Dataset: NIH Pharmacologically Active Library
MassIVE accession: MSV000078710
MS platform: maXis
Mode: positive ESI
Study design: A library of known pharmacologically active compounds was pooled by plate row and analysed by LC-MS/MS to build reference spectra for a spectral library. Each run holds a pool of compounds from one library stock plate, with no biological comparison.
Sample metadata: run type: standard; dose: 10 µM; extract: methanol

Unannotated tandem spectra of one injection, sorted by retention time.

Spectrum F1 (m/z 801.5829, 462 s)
180.9450|0.69;
190.9383|0.58;
230.9925|0.46;
234.9534|0.45;
236.9472|0.44;
252.9634|0.54;
329.1055|0.50;
403.1493|0.46;
537.3932|0.49;
543.3712|0.61;
543.8735|0.53;
544.3741|0.66;
544.8739|0.69;
749.3625|1.00

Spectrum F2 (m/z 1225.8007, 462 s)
240.9530|0.08;
242.9539|0.09;
409.1440|0.21;
410.1455|0.05;
411.1504|0.06;
538.4006|0.10;
577.3339|1.00;
578.3349|0.39;
579.3268|0.57;
580.3361|0.22;
709.3836|0.09;
710.3899|0.17;
711.3734|0.12;
712.3915|0.05

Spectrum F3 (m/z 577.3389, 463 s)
121.1390|0.19;
143.0190|0.19;
147.1101|0.18;
164.1115|0.20;
168.9389|0.45;
210.1270|0.19;
223.9450|0.32;
240.9574|1.00;
242.9573|0.58;
409.1403|0.26;
410.1471|0.26;
411.1438|0.30;
575.4106|0.19;
577.3459|0.35

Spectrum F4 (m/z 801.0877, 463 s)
233.0116|0.36;
329.1001|0.34;
403.1437|0.43;
459.2752|0.44;
537.3843|0.54;
538.3896|0.49;
543.3764|1.00;
543.8668|0.58;
544.3652|0.75;
544.8605|0.44;
677.3340|0.40;
678.3483|0.53;
749.3514|0.69;
751.3527|0.51

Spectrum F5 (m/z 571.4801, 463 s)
115.0209|0.21;
117.0922|0.19;
137.0313|0.18;
143.0135|1.00;
145.0101|0.19;
159.9111|0.18;
203.1744|0.17;
219.1629|0.20;
250.2711|0.18;
447.3228|0.17;
534.3038|0.20;
554.3594|0.18;
568.3651|0.19;
569.3601|0.31

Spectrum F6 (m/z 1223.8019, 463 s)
240.9580|0.11;
409.1489|0.32;
411.1402|0.16;
537.3880|0.19;
538.3961|0.08;
577.3286|1.00;
578.3352|0.38;
579.3328|0.60;
580.3380|0.23;
581.3415|0.11;
709.3776|0.20;
710.3713|0.12;
711.3766|0.23;
712.3843|0.09

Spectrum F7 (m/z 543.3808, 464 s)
162.9337|0.52;
180.9434|0.49;
192.9593|0.24;
202.9659|0.29;
216.9807|0.24;
222.9533|0.21;
232.0047|0.21;
232.9933|0.28;
254.9530|0.21;
329.1062|0.74;
500.3952|0.22;
540.3918|0.45;
541.3984|0.63;
543.3857|1.00

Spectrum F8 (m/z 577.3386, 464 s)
144.0123|0.35;
168.9342|0.48;
170.9339|0.32;
186.9500|0.37;
187.1506|0.32;
190.9600|0.35;
222.9459|0.48;
240.9580|0.99;
242.9558|1.00;
287.2890|0.31;
363.1813|0.34;
409.1443|0.56;
411.1470|0.34;
574.4521|0.44

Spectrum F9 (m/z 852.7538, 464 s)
111.1183|0.13;
115.0198|0.18;
125.0943|0.12;
142.9895|0.11;
143.0148|1.00;
144.0176|0.15;
145.0111|0.12;
161.0222|0.25;
161.0284|0.13;
319.2899|0.13;
329.2071|0.14;
336.3288|0.16;
338.3620|0.14;
537.4006|0.14

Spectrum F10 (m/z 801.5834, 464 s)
329.1088|0.48;
331.1041|0.38;
403.1447|0.32;
459.2794|0.44;
537.3993|0.37;
543.3642|0.63;
543.8718|0.42;
544.3649|1.00;
544.8776|0.39;
545.3579|0.30;
581.1664|0.36;
749.3611|0.63;
750.3713|0.38;
751.3451|0.31

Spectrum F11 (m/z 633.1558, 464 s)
47.0574|0.28;
121.0974|0.28;
122.0929|0.30;
151.1472|0.24;
253.0941|0.27;
286.0051|0.31;
342.0148|0.24;
373.1220|0.34;
404.2413|0.29;
423.3914|0.24;
600.8901|0.26;
631.4306|0.93;
631.5809|0.25;
633.1494|1.00

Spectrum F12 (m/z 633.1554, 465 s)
118.9801|0.33;
121.1042|0.33;
127.0365|0.36;
185.0384|0.35;
224.1181|0.44;
225.0598|0.64;
283.0489|0.37;
285.0096|0.33;
289.1513|0.37;
302.0587|0.36;
355.0721|0.34;
548.1776|0.36;
631.4462|0.50;
633.1483|1.00

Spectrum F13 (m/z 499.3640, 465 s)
134.1069|0.12;
137.1317|0.13;
170.0936|0.13;
174.1304|0.12;
175.1457|0.13;
232.1780|0.13;
246.0856|0.11;
246.1636|0.12;
251.1603|0.12;
326.1906|0.17;
496.4811|0.12;
497.2737|0.34;
497.3707|0.13;
499.3639|1.00

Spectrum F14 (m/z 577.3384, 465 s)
111.0073|0.15;
122.0721|0.17;
126.9266|0.17;
168.9317|0.15;
170.9370|0.17;
172.0826|0.16;
180.9255|0.19;
197.1320|0.15;
222.9411|0.22;
240.9597|1.00;
242.9543|0.75;
409.1454|0.24;
574.3797|0.15;
577.3365|0.28

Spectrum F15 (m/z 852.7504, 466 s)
46.9879|0.16;
97.0992|0.14;
128.1089|0.14;
143.0152|1.00;
162.0377|0.14;
294.3016|0.13;
302.2975|0.13;
320.3274|0.14;
329.2113|0.35;
330.2089|0.16;
337.1018|0.19;
337.2834|0.14;
338.3423|0.32;
537.3929|0.19

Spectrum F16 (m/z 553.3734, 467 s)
84.1162|0.31;
212.1112|0.33;
259.8615|0.30;
280.2684|0.31;
298.1451|0.29;
298.7365|0.33;
327.3082|0.29;
353.2182|0.34;
453.2278|0.33;
505.3636|0.31;
550.5099|0.31;
550.6261|0.91;
551.3135|0.35;
551.6146|1.00

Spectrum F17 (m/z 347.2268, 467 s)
60.9582|0.69;
93.0683|0.47;
111.0806|0.66;
134.9379|0.76;
162.9348|1.00;
188.9851|0.56;
226.1519|0.54;
232.1476|0.52;
233.0096|0.48;
275.1703|0.51;
300.1245|0.48;
329.1088|0.45;
333.1217|0.57;
345.3250|0.48

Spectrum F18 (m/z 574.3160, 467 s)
100.0192|0.67;
116.0157|0.53;
143.0142|0.39;
147.1155|0.66;
240.9569|0.60;
242.9857|0.54;
299.0457|0.54;
305.0743|0.58;
361.1348|0.71;
389.1357|0.39;
390.1387|0.53;
445.2000|1.00;
537.3049|0.57;
543.2640|0.44

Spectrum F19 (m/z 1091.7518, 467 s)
109.1071|0.08;
143.0135|0.15;
240.9570|0.13;
242.9570|0.23;
409.1451|0.57;
410.1561|0.10;
411.1372|0.27;
412.1458|0.13;
537.3890|0.09;
577.3313|1.00;
578.3339|0.47;
579.3294|0.55;
580.3391|0.19;
581.3391|0.10

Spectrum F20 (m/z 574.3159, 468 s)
105.0693|0.32;
116.0153|0.89;
147.1161|0.48;
168.9357|0.39;
211.0399|0.37;
240.9569|1.00;
242.9821|0.34;
305.0780|0.36;
347.1801|0.33;
409.1425|0.48;
445.1939|0.47;
459.2647|0.38;
543.2592|0.34;
544.2710|0.51

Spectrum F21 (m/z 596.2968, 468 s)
107.0750|0.13;
143.0110|0.12;
145.0126|0.12;
147.1174|0.12;
149.1256|0.14;
157.1746|0.12;
268.2933|0.12;
312.3178|0.12;
325.1128|0.14;
497.2934|0.12;
537.3838|0.12;
538.4022|0.16;
594.3899|0.14;
596.2900|1.00

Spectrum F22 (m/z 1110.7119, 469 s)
117.0901|0.07;
332.2068|0.06;
400.9827|0.09;
427.1722|0.08;
438.8851|0.10;
461.2631|0.08;
537.3174|0.10;
537.3912|0.51;
538.4003|0.15;
539.3956|0.09;
596.2922|1.00;
597.2925|0.53;
598.2838|0.31;
599.3362|0.09

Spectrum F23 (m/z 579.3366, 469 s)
143.0134|0.28;
168.9373|0.25;
170.9371|0.50;
186.9490|0.43;
240.9568|1.00;
242.9550|0.68;
409.1414|0.44;
410.1695|0.25;
411.1497|0.26;
433.2491|0.25;
537.3032|0.78;
538.3018|0.45;
539.2939|0.42;
577.3272|0.28

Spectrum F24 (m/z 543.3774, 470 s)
146.9510|0.51;
162.9368|0.60;
216.9869|0.52;
220.9827|0.67;
230.9955|0.60;
247.0388|0.56;
273.0351|0.53;
330.1170|0.74;
331.1250|0.76;
452.2921|0.57;
540.3928|1.00;
540.4679|0.54;
541.3979|0.82;
543.3835|0.61

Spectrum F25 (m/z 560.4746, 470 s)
171.1752|0.82;
179.0713|0.76;
193.1837|0.64;
197.0860|1.00;
238.1573|0.69;
353.1100|0.84;
362.1889|0.65;
373.2265|0.91;
387.9853|0.76;
389.2566|0.76;
391.2068|0.73;
445.3430|0.73;
474.3373|0.73;
558.8119|0.78

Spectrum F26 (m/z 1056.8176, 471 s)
369.2043|0.02;
537.3928|0.95;
538.3968|1.00;
539.3946|0.54;
540.3938|0.16;
541.3977|0.04;
542.4082|0.01;
543.3749|0.02;
543.8726|0.02;
544.3685|0.02;
544.8677|0.01

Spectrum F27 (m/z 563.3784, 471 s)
105.0682|0.22;
151.0741|0.44;
197.0733|0.50;
227.1227|0.25;
235.0619|0.24;
391.1880|0.26;
412.2689|0.24;
477.3068|0.23;
505.3592|0.31;
507.1819|0.23;
525.3981|0.23;
548.4198|0.30;
561.3943|0.40;
563.3723|1.00

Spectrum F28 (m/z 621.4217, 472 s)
222.9486|0.30;
224.9353|0.25;
240.9578|0.98;
241.9565|0.27;
242.9553|1.00;
245.9544|0.26;
409.1422|0.56;
410.1501|0.29;
537.3894|0.28;
577.3279|0.25;
578.3378|0.40;
579.3279|0.44;
580.3317|0.37;
621.4141|0.74

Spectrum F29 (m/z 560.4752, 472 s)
48.9815|1.00;
142.0558|0.78;
146.1318|0.63;
252.1074|0.89;
265.0950|0.65;
277.1880|0.68;
293.2133|0.68;
336.1438|0.67;
346.3429|0.76;
391.2066|0.76;
404.4379|0.68;
515.3096|0.65;
518.9714|0.63;
558.3727|0.94

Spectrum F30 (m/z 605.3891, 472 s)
132.0976|0.21;
144.0197|0.22;
146.1101|0.29;
147.1079|0.22;
333.1217|0.22;
406.2051|0.23;
441.2737|0.21;
537.2439|0.23;
537.3882|1.00;
538.3909|0.34;
568.3326|0.19;
602.5070|0.19;
603.4127|0.29;
603.4528|0.39

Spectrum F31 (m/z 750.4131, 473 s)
117.0922|0.04;
506.2045|0.04;
631.4203|0.05;
637.2823|0.04;
653.3123|0.06;
693.3458|0.17;
694.3541|0.11;
695.3456|0.09;
696.3510|0.04;
709.3761|1.00;
710.3782|0.39;
711.3772|0.50;
712.3787|0.20;
713.3972|0.07

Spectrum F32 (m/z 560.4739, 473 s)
87.9130|0.74;
111.0784|0.68;
123.1187|0.74;
133.0600|0.75;
185.1112|0.65;
222.9810|0.61;
303.0969|0.70;
315.1697|0.59;
389.1891|0.70;
415.9866|0.80;
423.0679|0.68;
557.4344|0.64;
558.3977|1.00;
558.4658|0.80

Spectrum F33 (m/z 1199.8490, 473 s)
405.7433|0.05;
436.7315|0.06;
536.8188|0.06;
537.3894|1.00;
537.7046|0.05;
538.3919|0.38;
539.3296|0.04;
539.3953|0.15;
553.3616|0.05;
685.3303|0.05;
685.4315|0.32;
686.4325|0.13;
706.4633|0.05;
1196.7637|0.04

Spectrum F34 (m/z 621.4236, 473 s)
103.0620|0.18;
164.9310|0.27;
170.9458|0.20;
220.9866|0.20;
240.9593|0.61;
242.9569|0.95;
409.1472|0.46;
411.1453|0.47;
577.3293|0.69;
578.3311|0.44;
579.3336|0.29;
580.3447|0.29;
619.4003|0.22;
621.4164|1.00

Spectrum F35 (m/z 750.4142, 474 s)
333.0680|0.04;
487.1829|0.06;
521.2322|0.04;
653.3179|0.05;
654.3213|0.03;
693.3484|0.23;
694.3482|0.08;
695.3453|0.12;
696.3385|0.06;
709.3773|1.00;
710.3808|0.59;
711.3807|0.59;
712.3813|0.25;
713.3799|0.03

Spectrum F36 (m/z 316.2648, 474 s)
59.0204|0.43;
99.0010|0.40;
102.9308|0.32;
149.0162|0.31;
196.1103|0.36;
242.1731|0.45;
266.0810|0.33;
271.1339|0.41;
285.2282|0.36;
300.2285|1.00;
300.2597|0.36;
313.2330|0.34;
313.3105|0.37;
316.2612|0.83

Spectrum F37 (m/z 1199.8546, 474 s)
182.9863|0.04;
305.7886|0.04;
313.2788|0.05;
343.0685|0.05;
388.4398|0.05;
425.2285|0.06;
537.3931|1.00;
538.3967|0.28;
538.4691|0.04;
539.3940|0.14;
685.4300|0.33;
685.4932|0.05;
686.4437|0.17;
687.4424|0.08

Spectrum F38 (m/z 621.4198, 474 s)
168.9359|0.19;
170.9360|0.21;
188.9451|0.26;
240.9608|1.00;
242.9545|0.69;
243.9600|0.22;
409.1378|0.38;
411.1410|0.47;
537.3750|0.18;
577.3309|0.25;
578.3287|0.37;
579.3312|0.45;
580.3354|0.29;
621.4166|0.84

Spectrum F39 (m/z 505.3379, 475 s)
95.0798|0.17;
109.0987|0.14;
112.1172|0.13;
149.0964|0.15;
157.0972|0.13;
161.1293|0.12;
201.1539|0.11;
345.1399|0.16;
356.1794|0.13;
393.1693|0.13;
411.8202|0.12;
501.3934|0.13;
502.4056|0.17;
505.3315|1.00

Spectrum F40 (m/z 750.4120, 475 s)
331.1442|0.06;
333.0659|0.03;
507.1762|0.03;
521.2238|0.04;
653.3157|0.04;
693.3493|0.24;
694.3511|0.08;
695.3484|0.10;
696.3482|0.06;
709.3776|1.00;
710.3812|0.49;
711.3766|0.48;
712.3832|0.25;
713.3919|0.03

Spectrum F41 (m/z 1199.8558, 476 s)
450.8498|0.04;
465.8360|0.04;
485.4383|0.04;
537.0966|0.03;
537.3932|1.00;
538.3965|0.28;
539.3925|0.12;
540.4014|0.04;
541.4089|0.05;
684.4338|0.06;
685.4351|0.42;
686.1551|0.04;
686.4376|0.21;
687.4428|0.04

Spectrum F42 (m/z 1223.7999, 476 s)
242.9556|0.07;
409.1408|0.26;
410.1522|0.08;
411.1416|0.15;
537.3848|0.16;
577.3295|1.00;
578.3327|0.20;
579.3323|0.40;
580.3305|0.21;
580.3677|0.16;
581.3393|0.08;
709.3797|0.25;
710.3883|0.12;
711.3715|0.20

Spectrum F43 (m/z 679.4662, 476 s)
177.1323|0.34;
188.0451|0.30;
404.2020|0.24;
416.4341|0.28;
439.2003|0.26;
495.2606|0.40;
496.2746|0.35;
511.2650|0.48;
525.8547|0.26;
537.3943|1.00;
541.3997|0.23;
607.3851|0.35;
676.4683|0.45;
677.4576|0.53

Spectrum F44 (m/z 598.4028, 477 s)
49.9840|0.83;
133.1063|1.00;
137.1039|0.70;
161.1296|0.78;
282.1446|0.78;
312.3395|0.65;
365.2145|0.83;
466.0984|0.67;
497.4268|0.77;
537.3933|0.65;
538.3902|0.73;
579.4431|0.63;
596.2761|0.70;
596.3802|0.78

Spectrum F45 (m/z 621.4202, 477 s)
168.9350|0.23;
186.9450|0.20;
240.9582|1.00;
242.9563|0.63;
409.1430|0.34;
411.1400|0.21;
537.3975|0.17;
577.3293|0.31;
578.3340|0.36;
579.3273|0.51;
580.3418|0.27;
619.4447|0.19;
619.9022|0.13;
621.4163|0.47

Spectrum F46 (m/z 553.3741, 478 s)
133.9686|0.31;
191.1391|0.33;
266.8642|0.30;
281.0554|0.34;
298.1945|0.38;
298.3480|0.42;
305.9280|0.42;
331.1666|0.32;
509.3763|0.54;
514.4425|0.30;
550.6160|0.68;
551.3297|1.00;
551.4141|0.94;
551.6406|0.56

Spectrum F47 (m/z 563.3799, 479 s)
82.9574|0.14;
147.1223|0.13;
158.9614|0.16;
160.1103|0.13;
269.1451|0.10;
307.1756|0.11;
392.4319|0.11;
494.9211|0.12;
523.3926|0.16;
532.3648|0.12;
555.3165|0.10;
561.3899|0.29;
561.4274|0.11;
563.3744|1.00

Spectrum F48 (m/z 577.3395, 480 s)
108.0808|0.48;
196.9458|0.28;
224.9710|0.32;
240.9573|1.00;
241.9502|0.40;
242.9588|0.59;
315.1311|0.28;
409.1393|0.38;
411.1404|0.56;
412.1353|0.27;
412.1636|0.31;
496.3344|0.28;
575.3738|0.38;
577.3350|0.56

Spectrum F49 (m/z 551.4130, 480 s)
111.1184|0.56;
171.8058|0.59;
219.1017|0.54;
261.0531|0.58;
296.3297|0.54;
298.3481|1.00;
313.1802|0.57;
319.2466|0.56;
320.0081|0.58;
336.2056|0.51;
431.3165|0.52;
486.6577|0.70;
495.2973|0.63;
549.3321|0.85

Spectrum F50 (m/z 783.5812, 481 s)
122.0967|0.04;
189.0145|0.03;
281.1712|0.03;
301.1386|0.08;
302.1412|0.03;
313.1723|0.02;
393.2945|1.00;
394.2974|0.23;
395.2988|0.04;
413.2627|0.52;
414.1050|0.02;
414.2682|0.22;
415.2742|0.03;
551.3204|0.02

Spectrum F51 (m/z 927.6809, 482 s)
357.0665|0.02;
367.9347|0.01;
413.2634|0.11;
414.2651|0.03;
415.2638|0.02;
448.9538|0.01;
455.0430|0.01;
536.9315|0.01;
537.3920|1.00;
538.3960|0.28;
539.3967|0.12;
540.4003|0.02;
687.9334|0.02;
924.0172|0.02

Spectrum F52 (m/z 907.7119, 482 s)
107.9624|0.05;
242.1236|0.05;
292.7873|0.07;
296.9982|0.04;
393.2893|0.24;
394.2986|0.08;
413.2657|0.04;
449.2279|0.05;
525.8541|0.04;
537.3906|1.00;
538.3951|0.39;
539.3902|0.14;
541.4083|0.05;
903.5785|0.09

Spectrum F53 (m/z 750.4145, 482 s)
331.1422|0.02;
387.2067|0.02;
487.1824|0.03;
631.4206|0.03;
653.3165|0.04;
655.3126|0.03;
693.3490|0.16;
694.3482|0.07;
695.3464|0.08;
709.3779|1.00;
710.3817|0.42;
711.3779|0.44;
712.3781|0.20;
713.3844|0.03

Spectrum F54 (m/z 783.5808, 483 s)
95.9532|0.08;
108.0803|0.09;
122.0946|0.31;
124.0922|0.08;
209.1617|0.08;
301.1408|0.14;
346.7872|0.08;
393.2935|1.00;
394.2982|0.31;
413.2619|0.80;
414.2695|0.24;
439.1977|0.15;
460.8013|0.08;
780.5091|0.08

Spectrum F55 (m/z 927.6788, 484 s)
129.9902|0.18;
157.8843|0.21;
203.8194|0.16;
262.2060|0.17;
373.1075|0.29;
413.2884|0.17;
435.2448|0.17;
463.2794|0.17;
478.0860|0.18;
537.3909|1.00;
538.3998|0.39;
738.4987|0.17;
755.8759|0.19;
904.2322|0.17

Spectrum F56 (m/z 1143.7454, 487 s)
148.9969|0.03;
168.1857|0.03;
355.0798|0.05;
481.2805|0.22;
482.2835|0.06;
552.3262|0.03;
552.3701|0.03;
607.3704|0.03;
608.3893|0.03;
685.4338|1.00;
685.7571|0.03;
686.4389|0.76;
687.4465|0.13;
688.4320|0.06

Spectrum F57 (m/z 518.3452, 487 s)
143.0110|0.04;
147.1296|0.04;
166.0963|0.05;
235.0496|0.19;
236.0455|0.04;
252.2812|0.04;
291.1071|0.13;
347.1739|0.16;
403.2337|0.05;
481.2822|1.00;
482.2831|0.06;
497.4482|0.03;
499.3047|0.05;
516.3457|0.06

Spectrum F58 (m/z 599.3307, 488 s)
164.8774|0.03;
225.1011|0.03;
232.1534|0.03;
280.8616|0.02;
311.3055|0.03;
357.7738|0.03;
375.2822|0.03;
428.1640|0.03;
485.0912|0.03;
495.2661|0.03;
548.8203|0.03;
559.5737|0.03;
596.5900|0.03;
599.3237|1.00

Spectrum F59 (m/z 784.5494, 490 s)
106.0630|0.06;
107.0742|0.05;
122.0963|1.00;
123.0954|0.15;
124.0853|0.27;
383.1315|0.05;
439.2001|0.08;
495.2625|0.13;
496.2734|0.05;
551.3264|0.08;
607.3889|0.07;
608.3934|0.06;
663.4689|0.04;
685.4413|0.04

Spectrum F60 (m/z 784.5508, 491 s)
107.0724|0.05;
117.0881|0.04;
122.0961|1.00;
123.0946|0.18;
124.0849|0.21;
125.0896|0.03;
439.2029|0.06;
495.2609|0.10;
496.2671|0.04;
551.3267|0.07;
607.3846|0.03;
685.4445|0.03;
751.8099|0.02;
781.5515|0.03
